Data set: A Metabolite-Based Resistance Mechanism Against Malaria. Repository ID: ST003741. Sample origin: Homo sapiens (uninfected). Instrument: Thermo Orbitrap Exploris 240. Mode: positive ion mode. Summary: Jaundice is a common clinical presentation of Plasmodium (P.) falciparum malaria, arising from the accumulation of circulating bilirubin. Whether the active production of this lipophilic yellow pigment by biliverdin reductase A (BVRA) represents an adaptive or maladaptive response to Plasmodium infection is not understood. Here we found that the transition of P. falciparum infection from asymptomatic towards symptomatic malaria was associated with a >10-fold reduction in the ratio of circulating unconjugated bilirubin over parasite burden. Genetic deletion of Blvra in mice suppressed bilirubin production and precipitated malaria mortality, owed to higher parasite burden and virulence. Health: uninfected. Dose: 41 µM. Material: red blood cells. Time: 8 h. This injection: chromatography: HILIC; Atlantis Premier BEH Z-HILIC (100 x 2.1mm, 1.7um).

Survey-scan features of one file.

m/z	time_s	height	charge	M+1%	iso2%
889.4685	1037	1.7e5	-	-	-
800.6813	1037	1.4e5	-	-	-
98.9744	1037	1.4e5	-	-	-
149.9525	1037	1.0e5	-	-	-
799.1583	1038	6.3e5	-	-	-
759.4015	1038	5.5e5	-	-	-
889.9398	1038	4.2e5	-	-	-
797.7363	1038	3.4e5	-	-	-
839.8874	1038	2.5e5	3	193	-
896.7612	1038	2.4e5	-	-	-
802.5238	1038	2.4e5	-	-	-
793.2092	1038	2.2e5	-	-	-
850.1113	1038	2.2e5	-	-	-
755.0998	1038	2.1e5	-	-	-
798.8932	1038	2.1e5	-	-	-
794.2620	1038	1.9e5	-	-	-
760.3475	1038	1.8e5	-	-	-
888.9380	1038	1.5e5	-	-	-
98.9679	1038	1.2e5	-	-	-
846.1080	1038	1.2e5	-	-	-
838.9425	1039	6.4e5	-	-	-
757.6017	1039	5.8e5	-	-	-
796.2103	1039	5.7e5	-	-	-
891.2352	1039	4.6e5	-	-	-
779.6998	1039	4.1e5	-	-	-
891.7049	1039	3.8e5	-	-	-
846.9412	1039	3.7e5	-	-	-
894.0537	1039	3.2e5	-	-	-
889.5863	1039	2.7e5	-	-	-
892.4108	1039	2.7e5	-	-	-
800.4711	1039	2.6e5	-	-	-
888.0563	1039	2.4e5	-	-	-
887.2324	1039	2.3e5	-	-	-
858.3371	1039	2.0e5	-	-	-
858.2267	1039	2.0e5	-	-	-
839.3858	1039	2.0e5	3	133	-
779.8823	1039	1.8e5	-	-	-
857.7686	1039	1.6e5	-	-	-
93.4636	1039	1.5e5	-	-	-
759.7017	1039	1.5e5	-	-	-
890.2331	1039	1.4e5	-	-	-
93.5068	1039	1.2e5	-	-	-
849.7124	1039	1.2e5	-	-	-
796.3689	1040	5.2e5	-	-	-
723.2874	1040	3.5e5	-	-	-
759.6019	1040	3.3e5	-	-	-
891.4685	1040	3.0e5	-	-	-
889.5269	1040	2.9e5	-	-	-
800.4178	1040	2.8e5	-	-	-
893.4711	1040	2.7e5	-	-	-
887.4671	1040	2.5e5	-	-	-
892.8789	1040	2.4e5	-	-	-
813.1619	1040	2.3e5	-	-	-
758.6505	1040	2.1e5	-	-	-
723.2402	1040	2.0e5	-	-	-
846.2168	1040	2.0e5	-	-	-
836.9984	1040	1.9e5	-	-	-
840.1111	1040	1.9e5	-	-	-
802.4183	1040	1.7e5	-	-	-
897.9358	1040	1.2e5	-	-	-
795.3134	1040	1.2e5	-	-	-
893.7595	1040	2.4e5	-	-	-
192.9759	1040	1.3e5	-	-	-
794.5252	1040	1.0e5	-	-	-
756.3491	1041	2.0e5	-	-	-
838.4419	1041	1.9e5	-	-	-
889.0565	1041	1.8e5	-	-	-
896.9949	1041	1.2e5	-	-	-
846.7185	1042	2.2e5	1	48	-
887.1112	1042	1.7e5	-	-	-
803.3109	1042	1.2e5	-	-	-
845.7688	1042	9.1e4	-	-	-
98.9875	1042	7.4e4	-	-	-
846.6069	1043	2.2e5	-	-	-
887.9963	1043	1.6e5	-	-	-
757.0012	1043	1.5e5	-	-	-
723.4303	1043	1.5e5	-	-	-
857.1679	1043	1.3e5	-	-	-
837.1641	1043	1.2e5	-	-	-
813.2678	1043	8.1e4	-	-	-
805.5831	1044	2.4e5	-	-	-
894.4082	1044	1.9e5	-	-	-
850.3932	1044	1.7e5	-	-	-
846.5496	1044	1.5e5	-	-	-
843.1644	1044	1.4e5	-	-	-
892.7608	1044	1.1e5	-	-	-
194.9748	1044	9.2e4	-	-	-
797.8955	1045	1.2e5	-	-	-
721.5265	1045	1.1e5	-	-	-
128.0705	1045	8.9e4	-	-	-
839.4433	1045	8.4e4	-	-	-
842.9443	1045	8.2e4	-	-	-
839.3309	1046	1.9e5	-	-	-
840.6648	1046	1.8e5	-	-	-
756.5004	1046	1.7e5	-	-	-
843.0551	1046	1.5e5	-	-	-
849.6655	1046	1.3e5	-	-	-
805.4765	1046	1.2e5	-	-	-
837.2169	1047	1.6e5	-	-	-
844.9401	1047	1.2e5	-	-	-
887.2933	1047	9.5e4	-	-	-
69.0446	1047	6.7e4	-	-	-
888.3519	1048	1.2e5	-	-	-
895.4642	1048	1.2e5	-	-	-
799.7864	1048	7.1e4	-	-	-
857.8693	1049	7.1e4	-	-	-
88.0755	1050	3.1e5	-	-	-
303.8835	1050	1.5e5	-	-	-
90.0912	1050	1.1e5	-	-	-
156.1494	1050	7.6e4	-	-	-
72.0807	1051	2.7e5	-	-	-
139.1228	1051	2.6e5	-	-	-
75.0933	1051	7.4e4	-	-	-
184.1806	1052	2.1e5	-	-	-
494.8113	1054	2.7e5	-	-	-
303.8835	1054	1.5e5	-	-	-
116.1068	1055	1.3e5	-	-	-
182.1650	1055	1.1e5	-	-	-
157.1333	1055	1.1e5	-	-	-
194.1173	1056	2.7e5	-	-	-
167.1541	1056	2.1e5	-	-	-
115.1228	1057	6.1e5	-	-	-
113.1072	1057	4.9e5	1	8	-
114.0912	1057	1.4e5	-	-	-
143.1541	1060	1.3e5	-	-	-
117.1385	1062	7.2e4	-	-	-
102.1276	1064	3.7e5	-	-	-
167.1541	1064	2.2e5	1	13	-
88.0755	1064	2.6e5	-	-	-
102.1275	1066	3.5e5	-	-	-
115.1228	1070	4.8e5	-	-	-
113.1071	1070	4.5e5	-	-	-
194.1173	1071	2.3e5	-	-	-
114.0660	1084	2.8e5	-	-	-
111.0915	1089	5.1e5	-	-	-
102.1275	1099	3.1e5	-	-	-
194.1173	1103	1.4e5	-	-	-
102.1275	1108	3.2e5	-	-	-
194.1172	1117	1.4e5	-	-	-
194.1172	1135	1.4e5	-	-	-
60.0443	1136	3.5e5	-	-	-
194.1172	1143	1.4e5	-	-	-
239.1486	1144	4.1e5	-	-	-
194.1172	1148	1.5e5	-	-	-
111.0915	1173	3.7e5	-	-	-
60.0443	1176	4.7e5	-	-	-
194.1173	1177	1.5e5	-	-	-
60.0443	1182	4.9e5	-	-	-
194.1172	1183	1.6e5	-	-	-
74.0971	1186	1.4e5	-	-	-
